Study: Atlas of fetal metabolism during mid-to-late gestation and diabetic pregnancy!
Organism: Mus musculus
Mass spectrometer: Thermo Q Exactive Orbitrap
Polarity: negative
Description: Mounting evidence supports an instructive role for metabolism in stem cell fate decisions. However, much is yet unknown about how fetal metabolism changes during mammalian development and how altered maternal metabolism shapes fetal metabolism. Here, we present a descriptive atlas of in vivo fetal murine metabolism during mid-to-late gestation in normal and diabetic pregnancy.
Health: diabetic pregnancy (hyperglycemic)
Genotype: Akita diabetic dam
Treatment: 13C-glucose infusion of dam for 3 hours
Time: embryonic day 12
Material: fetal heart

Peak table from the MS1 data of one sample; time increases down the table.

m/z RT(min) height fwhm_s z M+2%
347.987 13.65 1.0e4 280 - -
111.044 13.65 8.0e3 77 - -
225.003 13.71 4.4e4 21 - -
184.988 13.71 2.6e4 68 - -
285.270 13.71 7.5e3 88 - -
163.075 13.71 7.5e3 154 - -
418.024 13.71 7.3e3 58 - -
241.994 13.76 3.0e4 21 - -
85.003 13.76 7.8e3 45 - -
258.004 13.83 8.0e3 14 - -
234.157 13.83 8.0e3 51 - -
322.861 13.83 7.6e3 38 - -
184.893 13.88 1.4e4 126 - -
135.065 13.88 8.7e3 303 - -
338.821 13.88 7.5e3 24 - -
118.941 13.94 1.2e5 27 - -
282.855 13.94 1.2e5 27 - -
322.847 13.94 4.2e4 27 - -
471.961 13.94 4.0e4 27 - -
280.860 13.94 3.6e4 27 - -
358.849 13.94 2.3e4 27 - -
388.819 13.94 2.2e4 27 - -
182.998 13.94 2.1e4 24 - -
240.895 13.94 1.9e4 24 - -
146.920 13.94 1.8e4 27 - -
340.846 13.94 1.7e4 13 - -
278.871 13.94 1.6e4 24 - -
294.849 13.94 1.6e4 31 - -
380.831 13.94 1.4e4 41 - -
298.829 13.94 1.4e4 27 - -
360.845 13.94 1.2e4 24 - -
471.898 13.94 1.1e4 17 - -
406.817 13.94 1.1e4 20 - -
382.802 13.94 9.9e3 17 - -
300.853 13.99 3.4e4 27 - -
316.830 13.99 2.0e4 27 - -
493.943 13.99 2.0e4 27 - -
276.847 13.99 1.9e4 24 - -
320.852 13.99 1.8e4 27 - -
378.842 13.99 1.3e4 20 - -
422.794 13.99 1.1e4 17 - -
276.838 13.99 1.0e4 24 - -
221.181 13.99 9.4e3 231 - -
402.813 13.99 9.3e3 20 - -
271.864 13.99 7.7e3 17 - -
138.931 14.05 1.9e4 27 - -
449.978 14.05 7.9e3 17 - -
141.054 14.05 7.7e3 82 - -
182.927 14.11 2.2e4 38 - -
182.992 14.17 6.7e4 21 - -
83.993 14.17 9.1e3 306 - -
87.019 14.17 8.0e3 306 - -
76.011 14.17 7.6e3 166 - -
252.999 14.22 1.8e4 21 - -
174.917 14.22 9.5e3 262 - -
238.869 14.22 8.3e3 85 - -
149.059 14.22 7.1e3 154 - -
178.914 14.28 3.2e4 28 - -
358.837 14.28 2.8e4 48 - -
212.894 14.28 1.3e4 18 - -
237.870 14.28 1.0e4 93 - -
248.079 14.28 7.9e3 31 - -
264.469 14.28 7.5e3 21 - -
158.924 14.34 1.8e5 24 - -
362.821 14.34 7.4e4 28 - -
384.803 14.34 3.7e4 28 - -
182.980 14.34 2.4e4 48 - -
380.819 14.34 2.3e4 31 - -
360.826 14.34 2.0e4 24 - -
529.944 14.34 1.8e4 21 - -
186.903 14.34 1.8e4 28 - -
320.861 14.34 1.8e4 24 - -
356.804 14.34 1.7e4 24 - -
438.816 14.34 1.7e4 24 - -
573.909 14.34 1.5e4 18 - -
107.049 14.34 1.4e4 548 - -
402.801 14.34 1.3e4 31 - -
179.909 14.34 1.2e4 24 - -
418.778 14.34 1.2e4 21 - -
424.796 14.34 9.6e3 21 - -
182.996 14.40 2.6e4 93 - -
551.927 14.40 2.5e4 24 - -
197.894 14.40 1.3e4 28 - -
378.785 14.40 1.3e4 21 - -
356.813 14.40 1.0e4 18 - -
233.102 14.40 7.0e3 27 - -
182.992 14.45 8.3e4 41 - -
297.152 14.45 1.4e4 511 - -
186.932 14.45 8.3e3 130 - -
107.933 14.45 7.8e3 161 - -
344.852 14.45 7.0e3 27 - -
265.147 14.51 8.1e3 82 - -
182.981 14.57 2.0e4 34 - -
194.939 14.57 8.4e3 256 - -
285.270 14.63 8.1e3 65 - -
290.016 14.68 2.3e4 280 - -
139.006 14.68 2.0e4 462 - -
166.047 14.68 9.3e3 277 - -
91.030 14.68 9.2e3 110 - -
178.071 14.68 7.6e3 31 - -
